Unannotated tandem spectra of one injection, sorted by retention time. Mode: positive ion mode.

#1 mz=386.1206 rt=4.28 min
84.0477: 4
98.9462: 6
106.0366: 9
108.0153: 5
110.0446: 8
120.0552: 8
125.0335: 7
129.0763: 9
148.9892: 4
157.0264: 4
159.0640: 4
195.0690: 7
202.0832: 5
215.0764: 15
229.0927: 100
230.0980: 40
231.1074: 59
232.1069: 6
245.0885: 7
293.0583: 9
386.1202: 42

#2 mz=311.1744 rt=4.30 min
70.0327: 5
84.0494: 5
98.9462: 4
109.0009: 5
110.0435: 11
111.0163: 12
125.0340: 4
130.9744: 4
135.0202: 6
137.0713: 4
149.0747: 3
153.0318: 31
156.0544: 4
163.0912: 13
181.0327: 4
181.1026: 9
191.0873: 24
209.0993: 100
210.1030: 16
237.0966: 13
238.0738: 4

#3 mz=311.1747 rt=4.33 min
98.9467: 10
99.0158: 4
108.9980: 3
110.0442: 8
111.0159: 8
125.0342: 5
130.9775: 5
135.0171: 3
149.0729: 4
153.0323: 27
156.0539: 6
163.0895: 6
181.1039: 11
182.0353: 4
191.0876: 24
192.0925: 4
193.0692: 4
209.0998: 100
210.1008: 9
211.1037: 3
237.0937: 15

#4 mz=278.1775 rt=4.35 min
84.0494: 5
91.0238: 33
92.0283: 10
98.9471: 11
103.0246: 5
105.0420: 53
110.0457: 5
115.0269: 20
117.0428: 49
118.0445: 4
129.0443: 25
141.0482: 8
153.0445: 4
155.0637: 39
156.0668: 4
165.0480: 9
178.0577: 45
179.0640: 49
180.0679: 7
190.0554: 11
191.0661: 100
192.0724: 24
193.0806: 18
194.9844: 5
203.0669: 36
204.0745: 40
205.0822: 57
206.0866: 7
216.0780: 9
217.0852: 15
218.0931: 73
219.0984: 13
233.1169: 79
234.1197: 7
278.1777: 32

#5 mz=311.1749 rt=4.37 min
184.0906: 7
209.0997: 7
212.0902: 17
268.0831: 100
269.0869: 15
286.0936: 6

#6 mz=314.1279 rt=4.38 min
184.0924: 6
212.0896: 12
268.0833: 100
269.0869: 15
286.0949: 5

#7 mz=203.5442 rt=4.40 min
102.9777: 9
118.9932: 4
120.9903: 7
156.0598: 6
167.0629: 6
168.0598: 7
184.0922: 100
185.0964: 17
190.0302: 5

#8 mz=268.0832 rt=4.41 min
156.0582: 4
184.0924: 99
185.0957: 12
196.0933: 3
212.0896: 69
213.0927: 8
268.0832: 100

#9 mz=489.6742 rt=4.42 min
268.0839: 15
314.0753: 15
319.0861: 9
328.0918: 38
329.0947: 5
333.1026: 33
334.1028: 4
342.1078: 100
343.1106: 12
388.0994: 4
489.6735: 9

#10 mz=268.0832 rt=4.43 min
156.0578: 4
184.0926: 100
185.0960: 12
196.0933: 3
212.0897: 67
213.0933: 8
268.0832: 98

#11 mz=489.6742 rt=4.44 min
268.0834: 14
314.0758: 14
319.0870: 7
328.0919: 35
329.0938: 4
333.1028: 30
334.1030: 4
336.1110: 4
342.1077: 100
343.1107: 12
388.1006: 4
489.6728: 8

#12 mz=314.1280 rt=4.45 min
184.0925: 8
212.0897: 16
268.0835: 100
269.0868: 17
286.0949: 5

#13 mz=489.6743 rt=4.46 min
268.0839: 15
314.0757: 13
319.0861: 9
328.0916: 37
329.0938: 4
333.1026: 31
334.1034: 4
342.1075: 100
343.1098: 12
388.0992: 4
489.6736: 8

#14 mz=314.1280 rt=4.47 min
184.0925: 9
212.0897: 15
268.0835: 100
269.0868: 15
286.0953: 5

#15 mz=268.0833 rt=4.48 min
156.0582: 5
184.0923: 100
185.0958: 10
196.0928: 3
212.0897: 62
213.0931: 7
268.0832: 93

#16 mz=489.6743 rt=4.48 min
268.0844: 16
269.0887: 4
314.0750: 13
319.0881: 6
328.0922: 37
329.0959: 5
333.1039: 27
334.1049: 4
336.1100: 15
337.1132: 4
342.1074: 100
343.1112: 11
489.6736: 6

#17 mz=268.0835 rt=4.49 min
156.0587: 5
184.0923: 100
185.0964: 11
212.0895: 63
213.0926: 6
268.0832: 78

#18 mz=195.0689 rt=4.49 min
83.0288: 6
109.0124: 5
110.0439: 29
123.0174: 12
138.0419: 100
139.0443: 4
154.0500: 5
184.0920: 3
195.0690: 26

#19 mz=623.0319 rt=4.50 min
267.9285: 4
269.9230: 4
287.9342: 4
289.9309: 8
290.9162: 4
291.9257: 5
309.9412: 4
311.9366: 4
329.9479: 4
331.9441: 12
333.9393: 4
336.1115: 4
351.9510: 10
353.9455: 5
373.9567: 4
393.9633: 24
395.9604: 4
413.9712: 14
415.9660: 15
455.9831: 20
457.9771: 6
475.9894: 24
477.9853: 38
478.9839: 4
540.0037: 100
541.0069: 8
558.0148: 34
623.0317: 81

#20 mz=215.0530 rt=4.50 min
93.0135: 17
98.9464: 46
102.9780: 23
110.0436: 85
116.9584: 33
132.9341: 44
150.9429: 17
152.0466: 18
156.0592: 27
162.0684: 70
170.0782: 26
184.0933: 63
185.0941: 23
187.1036: 53
189.0956: 18
190.0666: 35
190.1020: 25
212.0909: 100

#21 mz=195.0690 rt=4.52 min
83.0287: 5
98.0301: 4
109.0131: 3
110.0437: 28
123.0166: 21
138.0419: 100
154.0512: 4
195.0691: 25

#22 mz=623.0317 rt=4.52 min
125.9663: 4
269.9221: 7
287.9349: 4
289.9314: 7
290.9142: 4
291.9273: 4
309.9404: 3
329.9487: 4
331.9438: 12
351.9520: 8
353.9471: 5
373.9581: 4
391.9665: 3
393.9636: 24
395.9575: 5
413.9706: 14
415.9662: 14
455.9840: 19
457.9776: 7
475.9902: 23
477.9850: 36
478.9819: 4
540.0039: 100
541.0060: 8
558.0146: 34
623.0316: 76

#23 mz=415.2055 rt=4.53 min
91.0249: 7
107.0575: 13
119.0593: 100
120.0632: 12
133.0399: 3
135.0563: 12
136.0595: 3
336.1091: 15

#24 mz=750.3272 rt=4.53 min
336.1107: 100
337.1139: 20
437.1871: 24
438.1918: 7

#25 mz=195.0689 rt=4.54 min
69.0110: 3
83.0296: 10
95.0197: 5
109.0121: 4
110.0438: 30
121.0020: 3
123.0169: 19
138.0419: 100
139.0452: 3
154.0504: 4
195.0687: 24

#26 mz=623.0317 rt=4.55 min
125.9652: 3
269.9243: 5
287.9354: 5
289.9307: 7
290.9142: 4
291.9276: 4
311.9365: 4
329.9482: 5
331.9437: 13
351.9522: 9
352.9364: 3
353.9470: 4
373.9571: 4
393.9630: 22
395.9590: 5
413.9698: 15
415.9664: 13
455.9826: 18
457.9785: 6
475.9890: 22
477.9855: 39
478.9838: 4
540.0039: 100
541.0060: 8
558.0154: 32
559.0200: 3
623.0314: 78

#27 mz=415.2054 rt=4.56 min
91.0240: 5
107.0578: 13
117.0433: 4
119.0590: 100
120.0610: 8
135.0559: 13
336.1118: 7

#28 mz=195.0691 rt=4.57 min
83.0284: 6
109.0126: 6
110.0436: 27
123.0168: 19
138.0418: 100
139.0452: 4
195.0685: 24

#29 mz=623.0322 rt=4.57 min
125.9668: 4
269.9236: 5
287.9360: 4
289.9311: 8
290.9162: 5
291.9270: 5
311.9359: 4
331.9442: 13
333.9391: 4
351.9510: 8
353.9469: 5
373.9560: 4
391.9658: 4
393.9635: 25
395.9611: 4
413.9707: 13
415.9662: 12
455.9821: 21
457.9797: 7
475.9894: 23
477.9855: 36
478.9813: 4
540.0038: 100
541.0061: 10
558.0143: 32
623.0320: 81

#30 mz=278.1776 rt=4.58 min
91.0237: 41
98.9460: 9
103.0250: 10
105.0413: 58
115.0267: 12
117.0432: 59
120.0555: 7
121.0056: 5
128.0376: 8
129.0439: 20
141.0454: 9
153.0488: 8
155.0626: 42
156.0638: 7
176.1048: 6
178.0571: 27
179.0666: 24
190.0600: 13
191.0660: 100
192.0709: 20
193.0816: 13
202.0594: 9
203.0672: 33
204.0762: 36
205.0820: 65
206.0842: 9
216.0770: 11
217.0836: 21
218.0913: 84
219.0981: 9
231.1009: 8
233.1167: 77
234.1215: 13
278.1754: 36

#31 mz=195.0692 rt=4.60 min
83.0291: 11
98.0306: 3
109.0123: 6
110.0439: 35
123.0165: 16
138.0417: 100
154.0516: 4
195.0688: 24

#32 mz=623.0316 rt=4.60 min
125.9657: 5
269.9244: 5
289.9321: 8
290.9162: 5
291.9279: 4
311.9370: 4
329.9472: 4
331.9454: 14
333.9404: 4
351.9504: 9
353.9485: 5
373.9576: 4
393.9640: 24
395.9601: 4
413.9712: 16
415.9667: 14
455.9826: 20
457.9785: 6
475.9897: 24
477.9857: 43
478.9850: 4
540.0049: 100
541.0073: 9
558.0157: 35
559.0162: 4
623.0325: 83

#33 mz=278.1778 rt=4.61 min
84.0490: 9
91.0232: 52
98.9457: 6
105.0426: 63
110.0437: 6
115.0284: 18
117.0428: 61
118.0458: 6
128.0357: 6
129.0443: 35
141.0504: 6
153.0464: 5
155.0631: 53
156.0692: 8
178.0580: 33
179.0657: 43
191.0662: 100
192.0720: 33
193.0831: 15
203.0673: 41
204.0745: 37
205.0816: 62
206.0862: 9
217.0840: 15
218.0912: 80
219.0979: 9
233.1157: 76
234.1181: 15
278.1759: 29

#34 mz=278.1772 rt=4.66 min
84.0490: 11
91.0242: 39
92.0254: 10
98.9470: 8
103.0249: 13
105.0417: 68
106.0472: 8
115.0273: 22
117.0432: 69
118.0459: 15
129.0443: 23
141.0461: 20
153.0497: 7
155.0614: 38
178.0571: 35
179.0644: 45
180.0659: 5
190.0638: 6
191.0664: 100
192.0716: 21
193.0789: 17
201.0271: 6
203.0672: 44
204.0751: 22
205.0824: 48
206.0846: 11
217.0815: 14
218.0920: 75
219.0948: 6
231.1024: 8
233.1155: 70
234.1188: 8
278.1785: 26

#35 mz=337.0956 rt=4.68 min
70.0307: 24
84.0500: 25
98.9471: 47
110.0444: 100
116.9598: 38
292.9719: 29
308.0799: 39

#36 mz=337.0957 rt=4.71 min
98.9463: 96
110.0434: 30
116.9586: 28
120.0541: 26
130.9754: 100
252.9532: 23
292.9705: 30
308.0757: 69

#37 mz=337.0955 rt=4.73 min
84.0492: 57
98.9471: 60
104.9648: 29
109.0098: 30
110.0429: 100
116.9586: 47
129.0795: 32
256.9504: 53
274.9590: 47
292.9777: 28
308.0773: 65
335.2029: 28

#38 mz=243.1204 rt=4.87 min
70.0311: 7
97.9623: 4
98.0331: 4
98.9459: 100
99.9504: 7
116.9599: 36
120.0552: 16
124.0611: 4
134.9718: 20
153.0445: 4
154.0494: 8
243.1198: 4

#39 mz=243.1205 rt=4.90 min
93.0394: 4
98.9464: 100
102.9378: 4
103.0293: 4
116.9590: 34
120.0553: 15
132.9362: 3
134.9720: 23
148.0645: 3
152.9824: 9
154.0516: 10
176.9852: 3
243.1180: 4

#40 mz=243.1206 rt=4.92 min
98.0286: 6
98.9466: 100
116.9589: 38
120.0548: 15
134.9727: 19
148.0621: 3
154.0511: 8
172.0938: 3

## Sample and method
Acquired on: impact HD
Sample: run type: pooled QC
Data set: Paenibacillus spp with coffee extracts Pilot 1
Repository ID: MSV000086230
